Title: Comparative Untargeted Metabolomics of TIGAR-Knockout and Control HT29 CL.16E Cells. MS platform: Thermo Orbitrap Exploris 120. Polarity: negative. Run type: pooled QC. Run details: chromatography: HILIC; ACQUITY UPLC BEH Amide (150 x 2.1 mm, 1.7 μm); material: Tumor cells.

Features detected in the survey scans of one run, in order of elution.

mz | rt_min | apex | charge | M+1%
183.967 | 9.05 | 1.2e6 | 1 | 11
281.249 | 9.06 | 3.2e6 | - | -
116.929 | 9.06 | 1.6e6 | - | -
137.941 | 9.08 | 1.7e6 | 1 | 4
283.264 | 9.08 | 2.2e6 | - | -
178.984 | 9.10 | 6.1e5 | - | -
135.945 | 9.11 | 6.3e6 | - | -
183.967 | 9.11 | 9.9e5 | - | -
146.966 | 9.11 | 5.4e5 | - | -
158.912 | 9.12 | 9.9e5 | - | -
112.961 | 9.12 | 1.2e6 | - | -
137.941 | 9.14 | 3.2e6 | - | -
183.967 | 9.14 | 1.1e6 | - | -
158.912 | 9.15 | 1.1e6 | - | -
172.958 | 9.17 | 4.4e6 | - | -
121.030 | 9.17 | 9.0e5 | - | -
159.009 | 9.17 | 9.9e5 | - | -
134.973 | 9.17 | 5.7e5 | - | -
158.912 | 9.19 | 1.4e6 | - | -
93.009 | 9.19 | 5.1e5 | - | -
178.984 | 9.20 | 9.4e5 | - | -
172.958 | 9.22 | 4.5e6 | - | -
158.912 | 9.22 | 1.4e6 | - | -
172.958 | 9.23 | 4.5e6 | - | -
158.912 | 9.26 | 1.6e6 | - | -
183.967 | 9.26 | 8.5e5 | - | -
121.030 | 9.28 | 9.1e5 | - | -
95.980 | 9.29 | 1.2e6 | - | -
172.958 | 9.30 | 3.5e6 | - | -
158.912 | 9.30 | 1.6e6 | - | -
109.942 | 9.30 | 9.7e5 | - | -
158.912 | 9.35 | 1.6e6 | - | -
95.976 | 9.35 | 8.8e5 | - | -
158.912 | 9.36 | 1.6e6 | - | -
121.030 | 9.36 | 9.8e5 | 1 | 12
172.958 | 9.38 | 3.3e6 | - | -
165.019 | 9.38 | 1.5e6 | - | -
95.980 | 9.38 | 1.2e6 | - | -
172.958 | 9.39 | 3.0e6 | - | -
109.942 | 9.39 | 1.2e6 | - | -
166.062 | 9.39 | 5.2e5 | - | -
136.948 | 9.42 | 6.9e5 | - | -
172.958 | 9.43 | 2.8e6 | - | -
95.976 | 9.43 | 8.7e5 | - | -
95.980 | 9.44 | 1.2e6 | - | -
95.976 | 9.45 | 9.0e5 | - | -
158.912 | 9.46 | 1.6e6 | - | -
116.929 | 9.49 | 4.3e6 | - | -
158.912 | 9.49 | 1.7e6 | - | -
184.938 | 9.49 | 8.5e5 | - | -
119.017 | 9.49 | 6.1e6 | - | -
119.017 | 9.53 | 5.7e6 | - | -
95.980 | 9.53 | 1.1e6 | - | -
121.030 | 9.53 | 1.0e6 | - | -
95.976 | 9.53 | 9.0e5 | - | -
95.980 | 9.57 | 1.1e6 | - | -
95.976 | 9.59 | 8.4e5 | - | -
119.017 | 9.60 | 6.0e6 | - | -
158.912 | 9.60 | 1.8e6 | - | -
95.976 | 9.63 | 9.2e5 | - | -
121.030 | 9.64 | 1.0e6 | - | -
119.017 | 9.65 | 5.4e6 | - | -
158.912 | 9.65 | 1.8e6 | - | -
157.051 | 9.65 | 5.1e5 | - | -
116.929 | 9.66 | 4.2e6 | - | -
158.912 | 9.69 | 1.7e6 | - | -
109.942 | 9.70 | 1.3e6 | - | -
139.938 | 9.71 | 1.2e6 | - | -
158.912 | 9.72 | 1.7e6 | - | -
184.938 | 9.72 | 8.3e5 | - | -
158.912 | 9.73 | 1.8e6 | - | -
109.942 | 9.76 | 1.2e6 | - | -
119.017 | 9.77 | 5.2e6 | - | -
158.912 | 9.78 | 1.7e6 | - | -
95.980 | 9.80 | 1.1e6 | - | -
95.976 | 9.80 | 7.5e5 | - | -
119.017 | 9.82 | 5.2e6 | - | -
158.912 | 9.82 | 1.7e6 | - | -
202.079 | 9.84 | 1.1e6 | - | -
95.976 | 9.84 | 7.8e5 | - | -
121.030 | 9.86 | 8.3e5 | - | -
119.017 | 9.87 | 5.6e6 | - | -
158.912 | 9.87 | 1.8e6 | - | -
95.980 | 9.87 | 1.1e6 | - | -
158.912 | 9.89 | 1.7e6 | - | -
158.912 | 9.91 | 1.8e6 | - | -
95.980 | 9.93 | 1.2e6 | - | -
109.942 | 9.94 | 1.3e6 | - | -
158.912 | 9.95 | 1.9e6 | - | -
119.017 | 9.97 | 5.0e6 | - | -
